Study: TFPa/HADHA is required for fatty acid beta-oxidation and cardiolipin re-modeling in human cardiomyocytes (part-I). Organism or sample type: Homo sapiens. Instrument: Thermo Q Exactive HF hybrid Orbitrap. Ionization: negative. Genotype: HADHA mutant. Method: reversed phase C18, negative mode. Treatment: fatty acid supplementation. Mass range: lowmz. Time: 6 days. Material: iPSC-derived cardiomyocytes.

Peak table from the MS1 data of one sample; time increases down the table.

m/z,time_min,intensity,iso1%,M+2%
116.9197,7.72,1.5e5,-,-
779.5987,7.72,1.4e5,-,-
359.1535,7.72,1.3e5,-,-
352.9783,7.72,1.2e5,-,-
379.2799,7.72,1.1e5,-,-
682.6115,7.73,2.8e5,44,-
733.6007,7.73,2.6e5,64,-
507.3750,7.73,1.7e5,18,-
212.9261,7.73,1.5e5,-,-
208.3527,7.73,1.5e5,-,-
605.4471,7.73,1.2e5,35,-
665.6212,7.74,8.9e5,49,11
303.2331,7.74,1.3e5,-,-
358.9950,7.74,1.3e5,-,-
116.0242,7.74,2.1e5,-,-
102.9308,7.74,1.7e5,-,-
819.6407,7.74,1.6e5,73,-
339.2330,7.74,1.3e5,-,-
493.3606,7.75,1.2e5,-,-
115.9196,7.76,7.6e5,-,-
118.9683,7.77,1.3e5,-,-
158.9382,7.77,1.2e5,-,-
159.9746,7.77,7.1e5,11,-
702.6189,7.77,2.0e5,33,37
729.6368,7.77,1.5e5,-,-
726.6628,7.77,1.2e5,-,-
209.0040,7.79,1.7e5,-,-
101.9325,7.80,5.2e5,6,-
680.6207,7.80,1.4e5,-,-
697.6112,7.81,3.1e5,39,-
694.6367,7.81,2.6e5,38,-
670.5919,7.81,2.5e5,44,-
262.9763,7.81,1.6e5,-,-
212.1006,7.81,1.5e5,-,-
115.9195,7.82,8.1e5,-,-
212.0208,7.84,6.3e5,-,-
215.8990,7.84,1.6e5,-,-
220.9600,7.85,1.2e5,-,-
174.9547,7.85,1.1e5,-,-
212.9245,7.86,1.2e5,-,-
212.0591,7.86,3.7e5,-,-
208.3513,7.86,1.5e5,-,-
722.4724,7.86,1.3e5,-,-
299.0062,7.87,1.3e5,-,-
212.1326,7.89,7.7e5,10,-
127.0365,7.89,1.4e5,-,-
344.9793,7.89,1.3e5,-,-
116.9712,7.89,2.5e5,-,-
276.9917,7.90,2.2e5,-,-
212.0524,7.90,1.3e5,-,-
172.9571,7.90,1.2e5,-,-
165.0401,7.91,1.9e5,-,-
223.0279,7.91,1.2e5,-,-
788.5463,7.91,1.2e5,-,-
239.0594,7.91,2.9e5,-,-
143.9904,7.93,2.3e5,-,-
291.0075,7.93,2.1e5,-,-
243.9531,7.93,1.9e5,-,-
313.0785,7.93,1.4e5,-,-
114.9351,7.94,2.3e5,-,-
220.0197,7.94,2.3e5,-,-
112.9844,7.94,6.8e5,-,-
212.9271,7.94,1.4e5,-,-
116.9713,7.96,2.3e5,-,-
284.9906,7.96,2.1e5,-,-
123.0552,7.96,1.2e5,-,-
194.9880,7.96,1.3e5,-,-
116.9273,7.98,7.3e5,-,-
119.9458,7.99,4.3e5,-,-
212.0968,7.99,1.4e5,-,-
795.5960,7.99,1.2e5,-,-
683.5840,7.99,3.6e5,47,-
215.8959,7.99,1.5e5,-,-
669.5689,7.99,1.5e5,56,-
106.0398,8.01,5.1e5,-,-
141.0522,8.01,1.9e5,-,-
116.0242,8.02,2.0e5,-,-
136.0505,8.02,1.2e5,-,-
212.0207,8.03,6.2e5,-,-
697.4643,8.03,2.2e5,111,-
116.9333,8.04,1.7e5,-,-
212.0934,8.05,2.4e5,-,-
212.1282,8.05,6.4e5,-,-
212.9264,8.05,2.0e5,-,-
212.0179,8.06,8.0e5,-,-
788.5463,8.07,1.2e5,31,-
136.8905,8.08,3.5e5,-,-
735.4804,8.08,3.0e5,92,-
134.0349,8.08,2.4e5,-,-
652.6266,8.08,2.1e5,-,-
417.3224,8.08,2.0e5,-,-
693.6605,8.08,1.7e5,-,-
135.8937,8.08,1.6e5,-,-
737.6428,8.08,1.5e5,-,-
748.4872,8.08,1.3e5,92,-
734.6684,8.08,4.0e5,56,-
720.6522,8.08,3.1e5,58,14
666.6419,8.09,3.2e5,44,-
208.3532,8.09,1.4e5,-,-
653.6290,8.10,1.1e5,-,-
212.0557,8.11,2.4e5,-,-
208.3500,8.11,1.5e5,-,-
259.1188,8.11,1.5e5,-,-
808.6151,8.12,3.0e5,61,-
129.0546,8.12,1.2e5,-,-
648.6295,8.13,5.9e5,55,10
212.0900,8.13,4.2e5,-,-
119.0239,8.13,2.5e5,-,-
493.3594,8.14,2.4e5,-,-
806.6273,8.14,1.7e5,-,-
405.3042,8.14,1.5e5,-,-
606.4488,8.14,1.2e5,-,-
341.1278,8.15,1.3e5,-,-
253.2172,8.15,1.3e5,-,-
269.2125,8.15,1.3e5,-,-
678.6412,8.16,5.4e5,53,9
619.4620,8.16,4.1e5,48,-
759.6194,8.16,1.1e5,33,-
819.6409,8.17,5.2e5,63,-
450.3153,8.17,4.8e5,-,-
316.1041,8.17,4.7e5,12,-
434.3385,8.17,2.9e5,-,-
777.5936,8.17,2.8e5,-,-
473.2826,8.17,2.1e5,50,-
577.4148,8.17,2.0e5,58,-
282.2521,8.17,1.9e5,-,-
763.5779,8.17,1.8e5,45,-
171.1018,8.17,1.7e5,-,-
339.2329,8.17,1.5e5,-,-
303.2330,8.17,1.3e5,-,-
338.1977,8.17,1.2e5,-,-
215.8957,8.17,1.5e5,-,-
212.0859,8.18,8.8e5,-,-
383.1747,8.18,2.4e5,-,-
297.2435,8.18,1.5e5,-,-
240.1059,8.18,1.2e5,-,-
805.6250,8.19,2.6e5,-,-
465.3265,8.19,1.6e5,-,-
255.0726,8.19,1.6e5,-,-
256.0830,8.19,1.5e5,-,-
293.1760,8.19,8.9e5,20,-
605.4469,8.19,2.1e5,-,-
113.0596,8.19,1.2e5,-,-
157.1224,8.20,4.0e5,-,-
302.0887,8.20,3.8e5,-,-
279.2329,8.20,2.1e5,-,-
778.5963,8.20,1.4e5,32,-
821.6433,8.20,1.2e5,-,-
132.0192,8.21,4.5e5,-,-
211.2259,8.21,1.5e5,-,-
212.1282,8.22,6.0e5,-,-
211.2285,8.22,2.0e5,-,-
339.2001,8.22,2.0e5,-,-
212.9279,8.22,1.9e5,-,-
215.8978,8.22,1.8e5,-,-
369.1590,8.22,1.6e5,-,-
114.9350,8.22,2.1e5,-,-
297.2436,8.22,1.2e5,-,-
171.0665,8.23,1.4e5,-,-
345.1376,8.24,2.2e5,-,-
420.3230,8.24,2.2e5,-,-
239.0953,8.24,1.6e5,-,-
403.3067,8.24,1.5e5,-,-
263.9500,8.24,1.3e5,-,-
208.3521,8.25,1.5e5,-,-
122.0348,8.27,1.9e5,-,-
106.0398,8.28,4.6e5,-,-
160.9729,8.28,1.8e5,-,-
239.0593,8.28,4.8e5,-,-
313.0785,8.28,3.4e5,12,-
136.8906,8.28,2.7e5,-,-
165.0401,8.28,2.6e5,-,-
156.0557,8.28,1.7e5,-,-
135.8937,8.28,1.2e5,-,-
131.0351,8.28,1.1e5,-,-
158.0714,8.28,1.1e5,-,-
493.4995,8.29,3.7e5,29,-
223.0279,8.29,1.9e5,-,-
146.9649,8.31,8.6e5,-,-
116.9273,8.31,7.0e5,-,-
146.0237,8.31,1.4e5,-,-
116.9713,8.32,2.0e5,-,-
822.6150,8.32,1.2e5,69,-
115.9195,8.33,8.6e5,-,-
368.2473,8.33,3.5e5,-,-
270.9749,8.33,2.3e5,-,-
276.9917,8.33,2.3e5,-,-
284.9906,8.33,2.2e5,-,-
111.0188,8.33,1.4e5,-,-
146.0349,8.33,1.4e5,-,-
121.9429,8.33,1.3e5,-,-
291.0075,8.33,1.2e5,-,-
141.0521,8.34,1.8e5,-,-
116.9197,8.34,1.3e5,-,-
112.9844,8.35,7.5e5,-,-
369.2408,8.35,6.9e5,21,-
394.2631,8.35,6.5e5,23,-
119.9458,8.35,4.3e5,-,-
122.0347,8.35,1.9e5,-,-
508.3498,8.35,1.5e5,-,-
